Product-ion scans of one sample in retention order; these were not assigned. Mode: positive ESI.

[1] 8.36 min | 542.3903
81.031 | 39;
115.113 | 75;
116.116 | 23;
117.043 | 24;
117.092 | 88;
117.125 | 27;
136.105 | 23;
173.153 | 100;
174.152 | 36;
175.135 | 47;
186.121 | 25;
231.197 | 36;
233.176 | 40;
349.271 | 36

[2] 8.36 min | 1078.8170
115.110 | 28;
173.154 | 49;
231.208 | 30;
233.181 | 27;
307.251 | 26;
454.429 | 24;
482.731 | 31;
513.232 | 26;
535.208 | 26;
565.583 | 28;
686.514 | 26;
907.785 | 26;
1074.490 | 35;
1078.817 | 100

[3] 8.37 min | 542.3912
81.029 | 27;
115.110 | 39;
117.091 | 78;
173.154 | 100;
174.157 | 21;
175.134 | 50;
175.159 | 20;
231.196 | 52;
249.201 | 20;
301.221 | 25;
307.246 | 22;
311.213 | 20;
369.257 | 28;
427.297 | 23

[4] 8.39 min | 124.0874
123.091 | 12;
124.087 | 100;
124.108 | 9

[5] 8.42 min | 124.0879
123.092 | 12;
124.087 | 100;
124.148 | 7;
124.163 | 3

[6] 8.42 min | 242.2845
177.572 | 21;
242.285 | 100

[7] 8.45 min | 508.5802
121.089 | 15;
135.110 | 14;
177.951 | 8;
206.938 | 14;
284.288 | 12;
284.338 | 16;
299.082 | 17;
306.899 | 15;
354.719 | 9;
370.785 | 9;
443.744 | 11;
460.875 | 12;
505.743 | 9;
508.579 | 100

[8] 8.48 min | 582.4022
109.103 | 12;
115.097 | 12;
173.155 | 25;
264.055 | 11;
283.266 | 12;
297.283 | 12;
309.318 | 15;
314.311 | 12;
327.204 | 15;
340.382 | 17;
427.299 | 12;
561.394 | 14;
573.052 | 13;
582.400 | 100

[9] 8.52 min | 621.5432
101.095 | 12;
117.084 | 22;
190.902 | 14;
208.218 | 19;
211.096 | 25;
276.906 | 14;
284.819 | 12;
316.929 | 18;
512.799 | 14;
578.591 | 12;
596.899 | 14;
600.392 | 20;
604.596 | 13;
621.538 | 100

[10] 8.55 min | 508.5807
176.144 | 18;
239.241 | 20;
329.908 | 16;
340.827 | 19;
390.262 | 16;
408.227 | 10;
506.277 | 13;
508.580 | 100

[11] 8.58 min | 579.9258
101.098 | 55;
115.080 | 57;
115.117 | 67;
117.097 | 75;
157.126 | 53;
173.154 | 100;
174.157 | 67;
232.130 | 61;
272.188 | 55;
292.197 | 57;
342.340 | 71;
532.706 | 63;
564.382 | 55;
574.714 | 57

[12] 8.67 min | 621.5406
117.090 | 13;
204.092 | 14;
225.978 | 15;
236.235 | 19;
313.211 | 19;
320.335 | 16;
352.106 | 14;
524.372 | 14;
528.274 | 13;
618.394 | 16;
618.637 | 15;
618.905 | 17;
619.375 | 16;
621.544 | 100

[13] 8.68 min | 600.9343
81.032 | 54;
99.080 | 29;
115.076 | 33;
115.114 | 75;
117.091 | 52;
173.153 | 100;
174.153 | 39;
175.131 | 61;
231.197 | 27;
232.201 | 22;
233.174 | 61;
283.261 | 29;
289.236 | 24;
371.247 | 24

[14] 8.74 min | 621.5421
115.074 | 16;
117.091 | 19;
157.121 | 14;
190.904 | 19;
205.149 | 13;
235.174 | 16;
243.940 | 20;
305.199 | 24;
309.289 | 15;
601.428 | 24;
605.396 | 24;
607.661 | 15;
619.424 | 17;
621.544 | 100

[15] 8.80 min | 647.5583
115.110 | 18;
117.090 | 11;
157.126 | 17;
169.080 | 17;
174.083 | 13;
175.067 | 20;
175.088 | 19;
175.125 | 12;
211.991 | 12;
246.212 | 11;
309.268 | 21;
622.437 | 13;
629.612 | 18;
647.557 | 100

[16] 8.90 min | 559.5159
133.088 | 15;
193.084 | 15;
276.899 | 12;
305.053 | 18;
458.301 | 13;
465.754 | 16;
490.265 | 10;
504.616 | 9;
512.894 | 17;
539.525 | 13;
552.644 | 13;
553.641 | 7;
556.401 | 14;
559.508 | 100

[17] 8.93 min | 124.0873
123.092 | 10;
124.028 | 6;
124.087 | 100;
124.113 | 4;
124.161 | 4

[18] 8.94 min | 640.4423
117.092 | 23;
118.086 | 34;
149.137 | 33;
231.190 | 29;
252.128 | 27;
297.160 | 41;
309.279 | 62;
310.294 | 24;
400.259 | 32;
601.422 | 24;
603.397 | 28;
622.676 | 27;
637.678 | 32;
640.444 | 100

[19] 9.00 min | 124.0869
123.081 | 5;
123.096 | 14;
123.965 | 7;
124.043 | 5;
124.050 | 4;
124.059 | 5;
124.087 | 100

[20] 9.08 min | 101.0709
101.055 | 36;
101.071 | 100;
101.358 | 12;
101.530 | 10

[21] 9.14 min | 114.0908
78.343 | 5;
114.090 | 100

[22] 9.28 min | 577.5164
81.015 | 22;
117.086 | 19;
161.117 | 11;
219.183 | 20;
219.213 | 15;
239.123 | 17;
290.815 | 26;
324.324 | 22;
351.142 | 17;
465.327 | 23;
503.349 | 12;
533.288 | 14;
558.891 | 16;
577.516 | 100

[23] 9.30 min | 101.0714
76.444 | 5;
101.071 | 100

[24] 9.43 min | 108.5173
108.827 | 100

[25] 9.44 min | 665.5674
117.090 | 15;
157.118 | 15;
211.209 | 13;
236.243 | 14;
249.228 | 14;
252.263 | 15;
254.236 | 13;
264.270 | 27;
282.280 | 22;
292.302 | 15;
300.292 | 15;
302.318 | 18;
648.627 | 33;
665.570 | 100

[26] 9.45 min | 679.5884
118.094 | 22;
173.164 | 18;
188.911 | 12;
280.263 | 14;
284.254 | 15;
291.206 | 19;
383.150 | 15;
496.333 | 13;
526.682 | 19;
601.422 | 14;
662.638 | 15;
676.653 | 36;
677.660 | 41;
679.584 | 100

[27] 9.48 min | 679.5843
115.109 | 11;
264.265 | 10;
280.266 | 20;
342.696 | 9;
461.298 | 11;
546.611 | 11;
608.392 | 10;
620.476 | 10;
676.598 | 10;
676.786 | 12;
677.480 | 13;
677.580 | 15;
677.667 | 11;
679.583 | 100

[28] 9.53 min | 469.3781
104.970 | 14;
182.994 | 15;
189.023 | 19;
192.183 | 12;
216.922 | 9;
223.245 | 9;
243.921 | 16;
287.175 | 17;
316.069 | 14;
448.873 | 10;
453.496 | 16;
466.824 | 17;
467.535 | 16;
469.379 | 100

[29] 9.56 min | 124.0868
83.056 | 5;
124.087 | 100

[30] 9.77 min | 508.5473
174.018 | 15;
185.943 | 23;
198.855 | 16;
256.260 | 17;
284.289 | 15;
306.889 | 13;
329.037 | 13;
339.208 | 15;
343.015 | 16;
394.412 | 12;
447.027 | 26;
470.382 | 14;
489.798 | 23;
508.547 | 100

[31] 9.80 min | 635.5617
101.095 | 28;
115.112 | 27;
117.084 | 24;
117.099 | 22;
173.154 | 19;
250.244 | 21;
264.255 | 27;
284.261 | 20;
289.237 | 26;
432.266 | 22;
433.057 | 22;
619.609 | 23;
633.441 | 22;
635.559 | 100

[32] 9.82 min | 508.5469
119.939 | 17;
183.215 | 17;
245.079 | 18;
256.259 | 16;
302.993 | 12;
306.891 | 19;
326.343 | 18;
342.291 | 16;
375.235 | 12;
381.794 | 24;
453.796 | 15;
490.833 | 25;
505.290 | 12;
508.548 | 100

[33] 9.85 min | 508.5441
123.912 | 3;
142.925 | 12;
183.174 | 18;
216.921 | 14;
219.097 | 9;
256.276 | 17;
265.256 | 11;
267.140 | 10;
269.953 | 3;
316.776 | 13;
469.377 | 12;
506.534 | 12;
508.544 | 100

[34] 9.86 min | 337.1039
202.043 | 19;
213.111 | 20;
249.957 | 28;
253.220 | 15;
319.227 | 15;
335.243 | 25;
337.105 | 100

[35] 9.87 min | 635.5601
115.112 | 25;
117.091 | 14;
173.149 | 20;
184.895 | 13;
214.153 | 11;
234.194 | 12;
250.256 | 11;
286.181 | 12;
307.241 | 15;
308.243 | 11;
356.108 | 12;
370.252 | 16;
543.431 | 13;
635.558 | 100

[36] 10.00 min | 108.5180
79.003 | 38;
87.004 | 100;
88.004 | 53;
89.970 | 29;
91.035 | 45;
96.007 | 29;
97.010 | 31;
98.016 | 82;
99.012 | 35;
99.950 | 29

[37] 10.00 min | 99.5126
79.013 | 49;
88.004 | 100;
88.024 | 47;
90.008 | 53;
90.950 | 24;
95.994 | 47;
97.011 | 15;
97.030 | 90;
98.008 | 59

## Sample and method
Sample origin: Homo sapiens
Acquired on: maXis
Sample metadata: material: skin swab, lower back; method: reverse phase C18, positive ESI, Maxis Impact II; time: Week 8; clinical group: healthy
Title: Lululemon clothes study
Repository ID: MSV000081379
